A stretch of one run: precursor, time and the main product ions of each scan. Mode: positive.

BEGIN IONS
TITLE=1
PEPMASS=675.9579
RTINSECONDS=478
87.050 27
99.085 25
103.044 33
108.090 19
115.078 16
117.094 100
133.092 22
137.109 17
157.107 22
157.128 20
175.134 63
186.127 28
233.177 39
255.155 20
313.201 16
331.209 20
347.170 17
369.224 16
389.249 19
405.209 24
463.254 35
521.292 17
522.308 19
579.336 21
637.380 33
649.435 27
650.432 17
672.447 39
END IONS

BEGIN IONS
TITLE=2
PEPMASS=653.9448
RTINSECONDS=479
99.084 20
103.045 27
108.090 16
115.079 19
117.095 100
147.069 17
157.108 24
157.124 19
175.136 50
186.128 24
205.109 23
233.179 41
313.204 20
331.212 19
361.183 23
389.253 38
419.228 41
420.228 18
477.265 27
505.340 21
535.309 31
563.378 13
593.355 28
627.416 24
627.922 13
650.437 16
651.391 29
652.395 26
END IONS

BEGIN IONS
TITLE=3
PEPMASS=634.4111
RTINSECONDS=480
81.037 1
99.085 2
103.043 2
108.091 1
115.080 2
117.095 5
157.108 2
175.137 5
233.177 2
255.157 2
313.202 2
317.165 1
331.219 1
335.216 1
337.234 2
353.230 2
375.202 3
389.252 2
433.245 2
491.279 3
505.336 1
549.323 2
605.403 2
607.365 4
608.367 1
631.454 5
632.453 2
634.410 100
END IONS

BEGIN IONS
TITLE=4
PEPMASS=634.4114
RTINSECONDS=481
81.037 1
87.048 1
103.045 3
117.094 6
157.106 1
157.127 3
161.084 1
175.136 3
233.177 2
255.161 2
313.198 2
317.157 1
331.208 2
353.233 2
371.240 1
375.201 3
389.250 2
433.242 4
447.296 1
491.283 4
549.326 2
605.410 2
605.919 2
606.414 1
607.368 4
631.454 4
632.462 2
634.410 100
END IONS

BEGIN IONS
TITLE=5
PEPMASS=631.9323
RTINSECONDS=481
99.084 20
103.043 41
115.080 29
117.096 100
118.100 17
137.110 17
157.109 20
157.127 29
161.084 21
175.136 63
233.179 53
313.202 28
331.211 23
353.231 29
375.199 25
376.209 16
389.249 27
429.284 16
433.243 49
447.292 20
491.283 44
549.325 25
605.413 30
605.910 19
607.367 36
628.409 16
629.437 75
630.381 18
END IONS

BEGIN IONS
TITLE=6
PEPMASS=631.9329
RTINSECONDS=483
87.048 23
99.088 21
103.044 28
117.095 100
133.092 18
157.129 24
175.138 66
179.103 14
233.179 38
255.159 18
313.201 15
327.217 17
328.218 19
331.210 20
337.235 29
353.232 39
375.204 42
389.254 37
433.246 34
447.296 36
491.284 19
549.320 28
605.403 22
607.371 32
613.442 15
628.419 44
628.924 39
629.438 85
END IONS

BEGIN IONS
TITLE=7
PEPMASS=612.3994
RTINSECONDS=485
115.080 2
117.060 2
117.095 3
137.135 1
147.121 1
157.122 1
175.102 1
175.138 4
186.129 1
233.174 1
261.222 1
279.234 5
313.164 1
313.202 2
331.172 1
331.212 1
371.245 1
389.215 3
389.254 3
447.261 2
505.302 3
563.343 2
563.386 1
583.395 6
583.897 2
584.396 1
609.415 1
612.398 100
END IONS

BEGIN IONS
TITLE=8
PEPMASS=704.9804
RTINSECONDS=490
87.050 14
99.085 26
103.044 43
108.092 29
115.078 19
117.096 82
157.124 30
163.101 17
165.087 14
175.136 100
186.126 19
191.097 14
233.177 59
291.216 17
313.203 21
331.219 20
347.168 26
389.254 37
405.210 40
423.325 25
447.296 21
463.249 28
579.342 19
637.376 21
695.421 39
696.423 14
701.475 33
703.415 18
END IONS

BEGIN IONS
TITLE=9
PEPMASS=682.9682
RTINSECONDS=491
87.049 20
99.085 24
103.043 45
108.093 14
115.079 27
117.095 95
137.112 14
147.070 26
157.124 30
175.137 100
186.130 21
205.111 20
233.180 57
313.198 16
331.211 15
361.185 28
371.243 14
389.255 32
419.228 25
447.292 20
477.268 24
505.338 18
535.304 25
536.318 23
593.354 37
594.358 15
651.398 26
679.447 26
END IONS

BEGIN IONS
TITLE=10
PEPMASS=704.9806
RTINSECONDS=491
99.085 27
103.045 37
115.080 33
117.095 77
157.103 16
175.138 93
186.129 26
215.168 22
233.179 16
303.231 41
304.263 71
313.204 18
331.217 18
347.167 30
389.260 31
405.213 27
423.325 94
424.332 29
441.335 63
447.292 21
463.253 22
521.293 36
579.335 29
637.373 25
695.422 41
701.474 100
701.973 32
703.413 17
END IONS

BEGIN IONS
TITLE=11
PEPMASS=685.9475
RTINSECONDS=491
81.036 1
99.085 1
103.044 3
115.077 1
117.095 8
131.076 2
157.108 4
175.136 4
186.128 3
233.178 4
255.158 2
313.200 2
331.216 2
361.182 4
371.245 2
389.254 4
419.228 5
447.292 3
477.272 4
505.334 1
535.313 3
593.348 4
651.397 4
652.394 2
656.441 2
656.936 2
683.458 1
685.949 100
END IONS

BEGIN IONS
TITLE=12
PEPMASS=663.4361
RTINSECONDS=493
87.051 2
99.084 1
103.043 1
115.080 1
117.096 6
157.110 3
157.124 3
175.138 6
179.103 1
186.131 1
233.180 2
313.200 1
317.156 1
331.211 1
375.202 3
389.254 3
433.247 3
447.293 2
491.283 4
505.334 2
549.323 3
607.369 4
608.372 2
634.435 2
634.944 1
635.433 1
661.469 2
663.434 100
END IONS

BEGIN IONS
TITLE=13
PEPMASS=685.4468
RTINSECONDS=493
87.051 1
99.087 3
103.043 2
117.096 9
131.076 1
147.069 2
157.107 3
175.137 5
205.111 2
233.180 3
255.157 1
291.220 1
313.200 2
331.211 2
361.185 2
371.236 1
389.253 3
401.343 1
419.226 4
447.293 1
477.272 3
505.341 1
535.309 3
593.350 4
651.394 3
652.392 1
683.477 1
685.447 100
END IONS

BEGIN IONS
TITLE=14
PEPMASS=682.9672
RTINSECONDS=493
87.049 20
103.043 21
115.079 18
117.096 78
131.075 18
157.109 25
157.127 36
175.136 75
186.130 18
205.111 26
233.179 35
313.205 33
361.187 28
371.242 21
389.254 29
401.344 22
419.230 57
447.295 25
448.301 20
477.269 24
505.334 21
535.309 38
593.352 33
651.390 31
656.442 24
656.942 21
679.461 100
679.962 23
END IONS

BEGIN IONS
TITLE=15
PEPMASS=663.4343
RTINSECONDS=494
99.084 2
103.043 3
115.080 2
117.095 3
133.091 1
157.107 2
157.126 2
161.082 1
175.138 3
186.129 1
233.179 3
313.205 3
317.157 1
331.209 1
371.243 2
375.201 2
389.252 2
429.280 1
433.244 3
447.293 2
491.284 2
505.329 1
549.324 2
607.367 2
608.367 1
634.940 1
661.452 2
663.433 100
END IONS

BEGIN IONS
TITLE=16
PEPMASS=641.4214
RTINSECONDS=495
99.085 3
115.080 2
117.059 2
117.095 6
149.139 1
157.109 2
157.123 2
175.136 4
177.115 1
186.130 2
233.178 2
273.170 1
313.203 1
371.239 1
389.216 1
389.251 2
429.287 1
447.259 3
505.296 2
581.380 2
581.722 2
603.405 1
605.412 1
612.419 5
612.915 4
613.417 2
621.382 2
641.418 100
END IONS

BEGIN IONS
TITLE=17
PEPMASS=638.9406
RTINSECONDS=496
87.050 33
99.087 45
115.079 29
117.059 40
117.096 100
157.111 31
175.101 23
175.137 100
186.129 31
233.150 23
233.178 53
291.184 24
313.201 43
331.173 25
331.208 37
389.221 34
389.247 46
447.256 45
505.295 35
563.332 32
581.387 23
612.416 78
612.916 43
613.422 27
621.385 32
635.397 41
636.413 33
637.432 27
END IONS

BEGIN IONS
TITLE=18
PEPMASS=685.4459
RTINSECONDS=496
115.082 4
117.096 8
131.075 7
133.089 3
175.136 7
233.185 5
389.263 3
419.224 3
505.355 3
521.329 4
535.310 3
593.345 6
649.431 7
651.404 3
685.443 100
END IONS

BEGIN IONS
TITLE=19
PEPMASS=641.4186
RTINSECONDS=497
81.036 1
87.049 1
99.083 2
117.059 3
117.096 4
157.105 1
157.124 1
175.138 3
186.128 1
233.174 1
313.200 1
331.172 2
371.248 1
389.216 2
389.256 3
429.288 1
447.255 2
447.292 2
448.296 1
505.299 2
506.301 1
563.336 3
581.385 1
612.415 4
612.916 3
613.416 2
621.380 1
641.419 100
END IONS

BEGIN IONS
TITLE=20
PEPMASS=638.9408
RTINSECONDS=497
87.050 18
99.085 35
108.090 27
115.079 24
117.059 36
117.095 100
157.108 19
157.124 22
175.103 17
175.136 67
186.125 23
233.176 44
313.200 19
331.179 20
331.211 27
389.217 25
389.251 33
447.256 53
448.258 15
505.322 31
563.338 34
612.412 60
612.920 29
621.387 49
622.387 20
635.419 32
635.730 15
637.368 15
END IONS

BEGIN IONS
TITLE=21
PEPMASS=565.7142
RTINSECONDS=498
89.066 36
99.085 86
117.097 71
135.123 38
145.088 100
175.138 41
233.178 32
331.216 64
389.252 57
404.226 37
447.293 62
495.284 46
520.323 37
553.313 44
563.372 99
END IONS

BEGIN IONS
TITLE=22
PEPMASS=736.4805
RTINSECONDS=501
87.050 3
99.085 2
103.045 2
117.096 7
133.092 2
157.106 4
157.126 3
175.137 7
186.127 3
215.148 2
233.180 3
313.203 2
331.215 1
347.173 2
371.244 2
389.255 4
405.207 2
447.298 3
448.296 1
463.255 2
503.316 1
505.336 2
521.293 2
579.336 3
637.380 2
695.423 3
696.435 1
736.480 100
END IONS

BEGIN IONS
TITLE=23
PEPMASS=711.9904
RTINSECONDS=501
87.050 19
99.086 14
103.045 41
115.081 22
117.096 100
131.074 12
147.069 12
157.109 25
172.095 13
175.137 76
186.127 29
205.109 24
233.178 29
291.221 12
313.203 15
331.210 18
361.186 20
371.242 12
389.252 27
419.227 21
447.296 12
477.267 26
505.335 16
535.310 19
593.354 25
651.391 32
709.432 34
710.446 25
END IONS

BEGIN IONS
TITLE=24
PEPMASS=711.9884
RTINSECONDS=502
99.084 42
103.043 45
115.080 22
117.095 100
147.069 23
157.107 25
157.127 25
175.137 73
176.140 16
186.128 28
205.111 28
233.176 39
255.159 15
313.197 20
331.216 20
361.187 23
389.252 26
419.228 28
447.294 22
477.266 34
505.344 14
535.312 32
536.310 14
593.346 35
651.396 36
685.462 15
708.480 15
709.434 43
END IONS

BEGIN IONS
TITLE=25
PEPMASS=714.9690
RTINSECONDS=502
87.048 2
99.085 2
103.043 3
117.096 7
147.070 1
157.106 2
157.124 2
175.136 4
186.128 3
233.177 3
291.216 2
308.294 2
313.200 3
331.213 2
361.182 2
389.255 4
419.228 4
447.294 3
477.267 3
505.340 2
535.311 3
593.352 4
651.392 4
652.399 2
685.465 2
685.963 2
709.434 5
714.969 100
END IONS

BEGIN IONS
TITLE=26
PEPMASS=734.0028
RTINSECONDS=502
87.049 19
99.086 17
103.043 20
108.089 19
115.082 20
117.095 100
157.108 17
157.125 29
175.136 69
186.127 17
233.177 30
249.139 13
313.200 14
331.209 23
389.253 29
405.215 22
447.297 25
463.255 20
505.333 15
521.289 12
563.378 13
579.339 18
637.378 22
695.424 13
696.435 16
729.984 13
730.496 58
730.992 22
END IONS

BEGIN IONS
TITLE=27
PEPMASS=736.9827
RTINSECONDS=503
87.049 2
99.085 4
103.044 3
115.080 3
117.096 16
157.108 6
175.138 11
186.130 5
233.175 3
313.203 3
331.213 3
347.168 2
371.244 2
389.253 6
405.214 4
447.296 5
448.295 2
463.248 3
505.335 2
521.294 4
563.373 3
579.329 5
621.423 3
637.372 3
679.462 3
695.423 3
735.460 4
736.982 100
END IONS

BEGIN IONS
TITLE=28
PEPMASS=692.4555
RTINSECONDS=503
87.050 1
103.043 2
115.080 1
117.095 5
157.107 3
157.126 3
161.086 1
175.136 5
186.129 3
233.179 2
291.219 1
313.199 2
317.156 1
331.205 1
371.240 1
375.202 2
389.255 2
433.246 3
447.291 2
491.281 1
505.337 1
549.329 2
607.365 2
663.454 1
663.947 1
665.406 3
689.442 1
692.453 100
END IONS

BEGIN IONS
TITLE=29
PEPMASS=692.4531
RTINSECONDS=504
87.049 2
99.086 2
103.044 2
117.096 6
157.107 2
157.124 1
161.083 1
175.138 5
186.127 3
215.150 1
233.179 2
313.202 1
331.210 1
371.245 2
375.199 2
389.253 3
433.243 3
447.292 1
448.296 1
491.282 2
505.338 1
549.325 3
607.365 3
663.456 1
663.947 1
665.407 2
689.447 1
692.452 100
END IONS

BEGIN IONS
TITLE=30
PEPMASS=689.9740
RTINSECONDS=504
87.049 22
99.084 17
103.044 29
108.092 25
117.096 100
137.109 11
157.110 19
157.126 39
161.085 31
175.136 74
176.139 12
186.128 35
215.148 18
233.177 60
255.159 19
291.222 15
313.201 19
317.156 12
371.241 11
375.203 29
389.253 18
433.245 45
447.288 26
491.279 35
549.327 20
607.363 24
663.449 23
665.400 25
END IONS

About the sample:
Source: Mus musculus
Instrument: impact
Health: Chagas disease (infected)
Treatment: Trypanosoma cruzi infection (CL+Luc)
Extract: 50% methanol
Infection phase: post
Material: feces
Method: LC-MS C18 positive ESI, maXis Impact
Latitude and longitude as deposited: 32.84 N, 117.26 W
Time: day 64 post-infection
Tags: Chagas, fecal, Trypanosoma cruzi
